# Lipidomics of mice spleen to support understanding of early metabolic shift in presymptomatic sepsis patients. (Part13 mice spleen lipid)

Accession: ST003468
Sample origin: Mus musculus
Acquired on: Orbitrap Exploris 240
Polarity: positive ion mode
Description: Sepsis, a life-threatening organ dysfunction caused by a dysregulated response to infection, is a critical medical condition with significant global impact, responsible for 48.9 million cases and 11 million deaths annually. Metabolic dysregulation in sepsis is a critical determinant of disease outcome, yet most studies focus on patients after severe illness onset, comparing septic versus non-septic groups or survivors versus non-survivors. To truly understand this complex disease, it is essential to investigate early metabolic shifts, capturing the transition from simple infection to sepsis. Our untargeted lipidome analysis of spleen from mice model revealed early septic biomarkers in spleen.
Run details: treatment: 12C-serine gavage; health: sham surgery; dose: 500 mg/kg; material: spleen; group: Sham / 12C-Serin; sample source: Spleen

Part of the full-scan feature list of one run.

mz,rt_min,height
462.147,1.42,2.1e6
523.360,1.42,1.7e6
209.102,1.42,9.7e5
449.114,1.43,5.2e6
226.042,1.43,5.1e6
203.086,1.43,4.9e6
375.095,1.43,4.4e6
322.078,1.43,3.7e6
229.001,1.43,2.3e6
228.022,1.43,2.1e6
267.000,1.43,1.6e6
209.011,1.43,1.5e6
252.017,1.43,1.4e6
267.036,1.43,1.4e6
359.029,1.43,1.3e6
506.173,1.43,1.1e6
489.127,1.43,1.0e6
468.389,1.44,3.6e6
548.300,1.44,3.3e6
547.084,1.44,1.1e6
507.169,1.44,8.7e5
623.064,1.45,9.3e5
504.085,1.46,1.9e6
424.363,1.47,3.0e6
407.337,1.47,6.1e5
487.352,1.48,1.2e6
480.309,1.49,8.6e5
452.374,1.49,7.3e5
363.310,1.51,2.2e6
380.337,1.51,1.9e6
388.394,1.51,5.2e5
387.205,1.51,4.2e5
847.454,1.51,3.8e5
523.097,1.52,5.6e6
540.124,1.52,4.3e6
505.087,1.52,2.2e6
352.321,1.52,7.3e5
436.400,1.52,5.3e5
408.368,1.52,4.0e5
582.171,1.52,3.9e5
568.155,1.53,1.4e6
548.371,1.53,8.8e5
561.053,1.53,5.6e5
545.078,1.53,4.6e5
224.128,1.54,9.4e5
412.379,1.55,7.5e5
319.284,1.56,2.0e6
558.134,1.56,5.4e5
336.311,1.56,5.4e5
392.374,1.56,3.9e5
373.081,1.57,2.0e6
654.332,1.57,1.8e6
710.395,1.57,8.8e5
637.305,1.57,5.5e5
595.137,1.58,8.8e5
682.363,1.58,4.6e5
482.360,1.59,6.7e5
510.355,1.60,4.2e5
438.298,1.62,9.5e5
613.147,1.65,6.0e5
658.205,1.65,4.9e5
508.376,1.66,8.4e5
532.421,1.67,4.6e5
441.321,1.67,4.2e5
464.314,1.69,4.0e5
523.097,1.71,2.3e6
505.087,1.71,2.3e6
540.124,1.71,2.0e6
568.155,1.71,1.2e6
429.089,1.73,8.9e5
561.053,1.73,5.0e5
630.173,1.74,7.9e5
462.313,1.75,5.0e5
354.337,1.81,1.3e6
369.200,1.81,4.7e5
382.368,1.82,3.0e6
521.118,1.82,2.2e6
373.080,1.82,8.8e5
556.155,1.82,8.3e5
584.187,1.82,6.3e5
427.426,1.82,3.9e5
300.290,1.83,4.3e5
370.332,1.85,4.0e5
428.373,1.87,3.5e6
672.526,1.87,3.7e5
540.124,1.88,1.8e6
568.155,1.88,1.6e6
886.610,1.88,5.9e5
561.054,1.88,5.2e5
507.085,1.88,4.8e5
503.108,1.88,4.6e5
582.171,1.88,4.6e5
540.160,1.89,7.8e5
408.293,1.90,9.3e5
628.499,1.90,4.9e5
842.584,1.91,9.1e5
470.215,1.91,5.5e5
427.303,1.92,6.9e5
387.311,1.92,5.7e5
799.560,1.94,5.0e5
